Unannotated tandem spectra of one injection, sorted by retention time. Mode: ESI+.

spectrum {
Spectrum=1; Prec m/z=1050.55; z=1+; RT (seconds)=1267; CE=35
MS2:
414.00=12.51%
431.95=12.44%
576.02=8.73%
593.96=14.11%
1032.15=100.00%
1033.12=5.73%
}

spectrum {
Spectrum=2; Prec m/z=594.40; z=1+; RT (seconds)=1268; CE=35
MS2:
576.03=100.00%
577.00=32.76%
}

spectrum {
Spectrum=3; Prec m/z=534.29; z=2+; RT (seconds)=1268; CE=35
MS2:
294.55=16.42%
324.67=4.70%
377.91=3.20%
404.90=5.44%
431.93=11.03%
443.96=9.84%
455.86=11.07%
456.47=19.48%
457.38=4.15%
524.69=6.07%
525.45=3.63%
575.98=6.14%
577.17=4.38%
593.94=100.00%
594.96=43.63%
}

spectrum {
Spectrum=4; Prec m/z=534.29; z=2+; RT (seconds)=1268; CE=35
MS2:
294.63=15.81%
295.64=3.43%
324.60=6.30%
378.11=3.59%
431.89=10.18%
433.03=7.32%
444.23=8.27%
455.65=4.10%
456.41=26.03%
457.47=9.28%
459.32=4.33%
525.19=8.63%
576.03=7.59%
577.04=5.43%
593.98=100.00%
594.95=79.93%
}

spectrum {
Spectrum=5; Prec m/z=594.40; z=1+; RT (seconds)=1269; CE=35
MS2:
577.04=100.00%
577.95=12.03%
}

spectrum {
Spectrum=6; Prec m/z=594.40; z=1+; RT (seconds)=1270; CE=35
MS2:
576.01=100.00%
577.04=32.71%
}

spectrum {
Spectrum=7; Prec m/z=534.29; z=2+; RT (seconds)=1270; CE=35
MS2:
294.59=15.62%
324.59=4.11%
404.78=9.07%
431.94=11.92%
443.57=4.00%
444.39=3.60%
455.76=8.81%
456.60=23.77%
525.00=6.22%
576.17=6.37%
577.02=3.31%
593.94=100.00%
595.01=53.81%
}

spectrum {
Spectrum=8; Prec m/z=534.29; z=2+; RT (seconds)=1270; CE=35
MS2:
294.53=15.97%
295.67=5.22%
324.57=5.61%
404.74=4.17%
431.91=10.54%
433.01=8.48%
443.48=3.00%
444.37=7.82%
455.65=3.81%
456.38=31.15%
457.39=9.58%
459.24=4.31%
525.33=9.97%
533.90=31.13%
575.98=6.14%
576.99=4.76%
593.93=100.00%
594.93=90.43%
}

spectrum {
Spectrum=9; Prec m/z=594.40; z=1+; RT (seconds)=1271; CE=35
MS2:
577.01=100.00%
577.99=18.19%
}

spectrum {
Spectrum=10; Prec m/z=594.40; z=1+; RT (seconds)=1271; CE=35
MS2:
576.03=100.00%
576.99=25.61%
}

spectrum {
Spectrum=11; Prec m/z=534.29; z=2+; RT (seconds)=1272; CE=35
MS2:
294.64=16.97%
324.65=5.89%
377.95=3.67%
404.88=10.59%
431.90=9.78%
432.93=4.11%
443.86=7.12%
455.84=7.97%
456.52=23.85%
457.44=4.76%
524.88=6.09%
525.60=3.77%
533.89=47.92%
576.03=6.60%
576.91=3.62%
593.95=100.00%
594.94=66.11%
}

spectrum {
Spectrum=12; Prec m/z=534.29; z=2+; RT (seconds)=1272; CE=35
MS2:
294.60=14.72%
324.51=4.40%
377.91=4.29%
404.84=3.90%
431.94=11.16%
444.25=6.73%
456.29=26.73%
457.48=6.71%
524.87=5.86%
525.53=4.52%
576.06=6.14%
577.08=3.99%
593.99=100.00%
594.96=57.62%
}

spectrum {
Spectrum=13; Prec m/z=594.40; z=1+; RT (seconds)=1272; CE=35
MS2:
577.06=100.00%
577.96=18.35%
}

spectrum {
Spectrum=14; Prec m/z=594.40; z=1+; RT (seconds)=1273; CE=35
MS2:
576.04=100.00%
576.99=22.96%
}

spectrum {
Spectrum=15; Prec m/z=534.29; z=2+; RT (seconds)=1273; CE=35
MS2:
294.62=14.28%
324.69=4.31%
404.83=3.90%
431.88=10.02%
443.40=3.38%
444.02=4.43%
455.66=3.80%
456.33=24.45%
524.97=4.37%
534.68=3.50%
575.96=4.35%
593.93=100.00%
594.99=13.90%
}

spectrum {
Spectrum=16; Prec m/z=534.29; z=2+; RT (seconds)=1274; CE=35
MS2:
294.53=12.89%
324.58=4.65%
377.90=4.90%
404.73=3.44%
431.96=9.65%
433.07=3.62%
444.32=6.32%
455.67=5.37%
456.42=20.08%
457.45=3.13%
524.78=5.00%
576.02=10.35%
577.00=3.14%
593.97=100.00%
594.93=33.11%
}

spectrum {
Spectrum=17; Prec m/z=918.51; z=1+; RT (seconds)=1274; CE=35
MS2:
431.96=1.10%
900.11=4.24%
901.16=5.00%
918.13=100.00%
}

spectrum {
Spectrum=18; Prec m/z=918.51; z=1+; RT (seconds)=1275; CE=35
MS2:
432.00=19.39%
900.19=74.49%
901.15=100.00%
}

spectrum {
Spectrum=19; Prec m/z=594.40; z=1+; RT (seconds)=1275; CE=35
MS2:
576.07=100.00%
576.98=25.53%
}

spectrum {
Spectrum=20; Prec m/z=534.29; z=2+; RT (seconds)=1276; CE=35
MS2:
294.56=12.27%
324.61=4.18%
431.90=11.21%
444.05=4.22%
456.38=22.78%
524.79=6.20%
533.94=15.14%
576.02=3.81%
593.99=100.00%
}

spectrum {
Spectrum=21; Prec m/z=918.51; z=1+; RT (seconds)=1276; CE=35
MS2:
413.98=5.88%
415.06=5.40%
432.06=11.66%
432.98=19.09%
433.83=3.18%
594.02=3.75%
595.03=6.68%
757.27=3.76%
757.97=4.62%
883.12=5.94%
884.24=7.90%
901.03=100.00%
902.23=88.09%
}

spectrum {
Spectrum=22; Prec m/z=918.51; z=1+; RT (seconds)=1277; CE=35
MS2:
432.02=25.49%
900.13=98.17%
901.20=100.00%
}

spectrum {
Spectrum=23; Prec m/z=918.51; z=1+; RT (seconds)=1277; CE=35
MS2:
413.92=3.19%
414.93=6.49%
431.95=14.75%
433.03=18.74%
434.12=4.42%
594.21=3.64%
595.12=4.93%
596.04=3.59%
757.10=6.40%
883.14=5.69%
884.21=12.29%
900.65=10.47%
901.25=100.00%
902.19=90.82%
}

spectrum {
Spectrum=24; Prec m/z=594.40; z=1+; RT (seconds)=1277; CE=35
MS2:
576.06=33.79%
577.07=8.93%
594.03=100.00%
}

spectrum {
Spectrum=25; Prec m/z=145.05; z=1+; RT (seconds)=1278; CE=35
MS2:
144.52=100.00%
}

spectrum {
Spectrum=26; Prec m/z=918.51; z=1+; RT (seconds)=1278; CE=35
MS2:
431.97=1.08%
900.14=2.97%
901.26=5.04%
918.15=100.00%
}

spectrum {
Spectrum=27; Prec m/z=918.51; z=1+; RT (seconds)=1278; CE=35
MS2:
415.13=7.43%
432.13=11.68%
433.10=17.57%
595.02=5.88%
596.11=3.27%
757.23=5.28%
883.05=5.07%
884.19=6.11%
901.13=100.00%
902.18=84.18%
}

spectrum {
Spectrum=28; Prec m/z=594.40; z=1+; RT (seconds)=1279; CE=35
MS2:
576.07=100.00%
577.03=24.08%
}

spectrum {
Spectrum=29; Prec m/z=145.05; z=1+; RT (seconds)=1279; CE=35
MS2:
144.58=100.00%
}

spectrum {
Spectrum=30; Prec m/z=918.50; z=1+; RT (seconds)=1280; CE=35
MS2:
432.06=1.21%
900.17=3.53%
901.22=5.11%
918.12=100.00%
}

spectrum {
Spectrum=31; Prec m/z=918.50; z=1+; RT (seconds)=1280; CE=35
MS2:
414.19=6.35%
415.19=4.93%
432.00=9.54%
433.13=23.17%
559.15=4.40%
595.00=4.17%
757.08=4.95%
883.13=5.46%
884.19=11.61%
901.16=96.88%
902.23=100.00%
}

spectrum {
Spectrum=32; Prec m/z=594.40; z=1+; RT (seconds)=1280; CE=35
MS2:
576.11=100.00%
577.05=25.12%
}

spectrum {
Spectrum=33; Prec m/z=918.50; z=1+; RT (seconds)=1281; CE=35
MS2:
413.98=3.48%
415.10=6.52%
432.03=8.92%
433.01=10.82%
434.11=8.91%
595.39=6.29%
596.29=4.15%
758.15=4.65%
885.23=6.70%
902.09=100.00%
903.27=84.33%
}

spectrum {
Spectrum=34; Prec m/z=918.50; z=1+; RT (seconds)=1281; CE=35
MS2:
431.91=21.55%
900.13=60.99%
901.17=100.00%
}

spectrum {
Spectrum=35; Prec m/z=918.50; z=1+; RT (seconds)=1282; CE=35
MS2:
415.02=6.07%
431.92=18.16%
432.91=16.75%
559.09=3.52%
593.85=3.42%
595.07=6.86%
596.07=3.28%
757.02=6.57%
758.14=4.07%
882.89=3.23%
884.03=7.78%
901.10=91.94%
902.14=100.00%
}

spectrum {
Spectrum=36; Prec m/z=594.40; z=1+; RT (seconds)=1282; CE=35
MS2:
576.09=10.38%
577.09=2.71%
594.04=100.00%
}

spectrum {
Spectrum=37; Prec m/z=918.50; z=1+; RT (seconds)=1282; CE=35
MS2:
413.99=5.00%
414.92=3.13%
432.06=12.32%
432.93=12.93%
433.99=8.30%
595.13=3.99%
596.09=7.56%
884.19=6.43%
884.97=4.26%
900.88=4.71%
902.16=100.00%
903.18=97.66%
}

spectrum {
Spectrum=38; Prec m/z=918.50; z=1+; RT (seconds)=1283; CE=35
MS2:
431.96=1.39%
900.16=3.73%
901.27=5.30%
918.12=100.00%
}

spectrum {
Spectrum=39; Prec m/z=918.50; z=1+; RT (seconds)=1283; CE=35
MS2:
413.87=4.12%
414.95=7.05%
431.99=8.42%
432.94=24.88%
594.29=3.81%
595.09=8.01%
757.37=3.04%
882.76=3.47%
884.13=8.22%
901.10=100.00%
902.17=93.80%
}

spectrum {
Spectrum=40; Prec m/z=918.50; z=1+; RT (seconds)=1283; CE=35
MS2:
414.14=3.69%
431.95=8.26%
433.05=12.54%
434.12=9.81%
596.15=5.98%
758.19=4.35%
884.25=5.23%
885.19=6.45%
902.13=100.00%
903.26=74.12%
}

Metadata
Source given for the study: Solanum lycopersicum
MS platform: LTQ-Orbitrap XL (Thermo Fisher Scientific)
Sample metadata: dev stage: stage 1 fruit; organism: Solanum lycopersicum; ecotype: Micro-Tom
Project: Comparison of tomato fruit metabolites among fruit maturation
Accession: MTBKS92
